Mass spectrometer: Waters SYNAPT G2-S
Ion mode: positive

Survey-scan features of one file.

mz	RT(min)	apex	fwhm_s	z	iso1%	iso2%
114.949	4.01	1.1e2	26	-	-	-
224.916	4.02	9.4e1	9	-	-	-
274.912	4.02	8.4e1	20	-	-	-
191.084	4.04	1.6e2	22	-	-	-
184.931	4.04	1.5e2	29	-	-	-
192.911	4.04	1.3e2	14	-	-	-
282.049	4.04	1.2e2	6	-	-	-
293.107	4.04	1.1e2	17	-	-	-
182.980	4.04	1.1e2	24	-	-	-
185.910	4.04	9.0e1	12	-	-	-
205.012	4.04	9.0e1	6	-	-	-
179.916	4.04	8.7e1	7	-	-	-
150.969	4.04	8.6e1	12	-	-	-
198.959	4.06	2.2e2	13	-	-	-
194.922	4.06	1.4e2	14	-	-	-
198.926	4.06	1.1e2	9	-	-	-
185.030	4.06	1.1e2	17	-	-	-
226.874	4.06	8.8e1	9	-	-	-
248.890	4.06	8.5e1	10	-	-	-
236.877	4.06	8.3e1	14	-	-	-
184.957	4.07	2.1e2	74	-	-	-
172.862	4.07	9.8e1	17	-	-	-
246.901	4.09	2.2e2	23	-	-	-
218.867	4.09	2.1e2	15	-	-	-
178.949	4.09	1.3e2	52	-	-	-
252.143	4.09	1.2e2	75	-	-	-
273.883	4.09	1.2e2	9	-	-	-
176.987	4.09	1.2e2	24	-	-	-
173.133	4.09	9.9e1	7	-	-	-
229.892	4.09	9.9e1	19	-	-	-
160.916	4.09	9.8e1	28	-	-	-
235.170	4.09	9.7e1	11	-	-	-
194.953	4.11	2.9e2	82	-	-	-
194.908	4.11	1.9e2	12	-	-	-
158.971	4.11	1.8e2	34	-	-	-
269.918	4.11	1.7e2	103	-	-	-
264.911	4.11	1.4e2	48	-	-	-
164.970	4.11	1.2e2	71	-	-	-
120.011	4.11	1.1e2	74	-	-	-
232.926	4.11	1.0e2	7	-	-	-
212.903	4.11	9.0e1	13	-	-	-
296.844	4.11	8.7e1	9	-	-	-
208.958	4.11	8.7e1	8	-	-	-
195.121	4.12	1.7e2	55	-	-	-
232.907	4.12	1.0e2	13	-	-	-
102.948	4.12	9.7e1	9	-	-	-
257.880	4.12	9.6e1	13	-	-	-
192.981	4.12	9.5e1	12	-	-	-
258.150	4.12	9.0e1	24	-	-	-
130.032	4.12	8.3e1	12	-	-	-
111.968	4.15	1.4e2	8	-	-	-
121.065	4.15	1.3e2	9	-	-	-
220.934	4.15	1.3e2	21	-	-	-
172.975	4.15	1.0e2	17	-	-	-
286.889	4.15	9.4e1	14	-	-	-
288.925	4.15	8.5e1	22	-	-	-
264.871	4.17	1.5e2	46	-	-	-
189.988	4.17	1.4e2	21	-	-	-
136.922	4.17	1.4e2	10	-	-	-
266.909	4.17	9.8e1	10	-	-	-
297.081	4.17	9.6e1	13	-	-	-
298.880	4.17	9.2e1	27	-	-	-
186.892	4.17	9.1e1	8	-	-	-
177.955	4.17	8.9e1	14	-	-	-
170.990	4.19	3.4e2	146	-	-	-
192.961	4.19	2.6e2	64	-	-	-
190.944	4.19	1.8e2	42	-	-	-
256.885	4.19	1.2e2	18	-	-	-
244.935	4.20	2.1e2	77	-	-	-
136.953	4.20	1.5e2	13	-	-	-
203.018	4.20	1.2e2	13	-	-	-
182.980	4.20	1.1e2	24	-	-	-
198.957	4.22	3.2e2	17	-	-	-
220.935	4.22	1.3e2	53	-	-	-
264.900	4.22	8.9e1	10	-	-	-
136.990	4.24	1.9e2	12	-	-	-
271.264	4.24	1.7e2	6	-	-	-
193.907	4.24	1.2e2	51	-	-	-
232.910	4.24	1.2e2	52	-	-	-
212.951	4.24	1.0e2	9	-	-	-
258.884	4.24	1.0e2	19	-	-	-
162.968	4.24	8.8e1	14	-	-	-
160.974	4.24	8.5e1	9	-	-	-
258.951	4.24	8.5e1	14	-	-	-
170.914	4.25	2.3e2	79	-	-	-
267.128	4.25	1.3e2	8	-	-	-
391.282	4.25	1.1e2	20	-	-	-
274.894	4.25	9.8e1	21	-	-	-
142.962	4.25	9.3e1	10	-	-	-
135.942	4.25	8.6e1	20	-	-	-
258.898	4.25	8.3e1	7	-	-	-
180.974	4.27	1.6e2	89	-	-	-
172.992	4.27	1.5e2	14	-	-	-
216.938	4.27	1.3e2	14	-	-	-
218.939	4.27	1.2e2	15	-	-	-
176.970	4.27	1.2e2	34	-	-	-
238.895	4.27	9.1e1	8	-	-	-
248.899	4.30	2.2e2	22	-	-	-
365.102	4.30	1.4e2	16	-	-	-
220.179	4.30	1.1e2	38	-	-	-
278.908	4.30	9.6e1	12	-	-	-
119.087	4.32	1.6e2	17	-	-	-
224.928	4.32	1.4e2	28	-	-	-
204.945	4.32	1.4e2	22	-	-	-
204.966	4.32	1.3e2	6	-	-	-
198.931	4.32	1.1e2	9	-	-	-
216.928	4.32	1.0e2	7	-	-	-
132.979	4.32	1.0e2	20	-	-	-
371.101	4.32	8.1e1	8	-	-	-
170.925	4.33	1.5e2	71	-	-	-
114.969	4.33	1.5e2	10	-	-	-
223.063	4.33	1.4e2	40	-	-	-
166.946	4.33	1.4e2	47	-	-	-
153.003	4.33	1.2e2	148	-	-	-
134.920	4.33	9.7e1	7	-	-	-
193.942	4.33	9.3e1	10	-	-	-
203.003	4.35	2.3e2	11	-	-	-
195.912	4.35	1.5e2	5	-	-	-
203.051	4.35	1.3e2	24	-	-	-
318.869	4.35	1.0e2	28	-	-	-
190.874	4.35	9.2e1	15	-	-	-
309.204	4.35	8.9e1	7	-	-	-
164.929	4.35	8.8e1	29	-	-	-
131.085	4.37	9.2e1	16	-	-	-
210.935	4.38	2.6e2	57	-	-	-
120.024	4.38	1.2e2	18	-	-	-
355.069	4.38	9.8e1	28	-	-	-
246.109	4.38	9.7e1	15	-	-	-
240.887	4.38	8.1e1	11	-	-	-
320.901	4.38	8.1e1	10	-	-	-
156.974	4.40	4.3e2	26	-	-	-
138.964	4.40	2.7e2	28	-	-	-
200.982	4.40	2.2e2	9	-	-	-
154.983	4.40	1.6e2	22	-	-	-
140.966	4.40	1.4e2	6	-	-	-
198.928	4.40	1.4e2	10	-	-	-
236.947	4.40	1.3e2	25	-	-	-
139.962	4.40	9.2e1	16	-	-	-
190.986	4.42	1.3e2	23	-	-	-
175.971	4.42	1.2e2	39	-	-	-
232.908	4.42	8.8e1	13	-	-	-
218.869	4.45	1.4e2	15	-	-	-
256.898	4.45	1.1e2	17	-	-	-
155.155	4.45	9.4e1	8	-	-	-
248.942	4.45	9.0e1	6	-	-	-
192.983	4.46	1.5e2	18	-	-	-
117.946	4.46	1.5e2	43	-	-	-
296.844	4.46	1.4e2	30	-	-	-
159.946	4.46	1.2e2	53	-	-	-
195.918	4.46	1.2e2	9	-	-	-
228.946	4.46	1.1e2	15	-	-	-
138.974	4.46	9.1e1	19	-	-	-
270.887	4.48	1.4e2	25	-	-	-
208.955	4.48	1.2e2	30	-	-	-
207.985	4.48	1.2e2	30	-	-	-
139.988	4.48	1.1e2	19	-	-	-
183.911	4.48	1.1e2	18	-	-	-
286.888	4.48	1.0e2	6	-	-	-
293.107	4.48	9.3e1	13	-	-	-
215.932	4.48	8.4e1	11	-	-	-
284.894	4.50	1.5e2	24	-	-	-
203.054	4.50	1.4e2	12	-	-	-
177.912	4.50	1.2e2	56	-	-	-
273.880	4.50	1.0e2	21	-	-	-
264.895	4.50	1.0e2	16	-	-	-
150.026	4.50	1.0e2	11	-	-	-
221.163	4.50	9.5e1	9	-	-	-
318.051	4.50	9.1e1	18	-	-	-
169.923	4.50	8.8e1	9	-	-	-
185.114	4.51	1.2e2	7	-	-	-
216.920	4.51	8.4e1	7	-	-	-
186.185	4.51	8.1e1	7	-	-	-
281.051	4.53	3.4e2	17	-	-	-
188.924	4.53	1.9e2	29	-	-	-
299.062	4.53	1.6e2	12	-	-	-
290.888	4.53	1.4e2	13	-	-	-
172.950	4.53	1.3e2	21	-	-	-
116.965	4.53	1.3e2	18	-	-	-
178.921	4.53	9.5e1	9	-	-	-
132.981	4.53	8.6e1	8	-	-	-
194.926	4.55	1.8e2	9	-	-	-
272.881	4.55	1.7e2	11	-	-	-
211.941	4.55	1.4e2	26	-	-	-
218.941	4.55	9.5e1	9	-	-	-
148.966	4.55	8.4e1	7	-	-	-
166.958	4.56	2.8e2	35	-	-	-
198.918	4.56	1.6e2	74	-	-	-
185.938	4.56	1.2e2	23	-	-	-
268.924	4.56	9.8e1	26	-	-	-
140.963	4.59	3.1e2	55	-	-	-
144.998	4.59	1.7e2	17	-	-	-
213.934	4.59	1.3e2	15	-	-	-
176.971	4.59	1.1e2	9	-	-	-
175.131	4.59	9.1e1	25	-	-	-
157.083	4.59	9.0e1	20	-	-	-
272.878	4.61	2.1e2	90	-	-	-
122.971	4.61	9.9e1	16	-	-	-
142.963	4.61	8.7e1	17	-	-	-
130.981	4.63	2.6e2	15	-	-	-
140.966	4.63	2.3e2	12	-	-	-
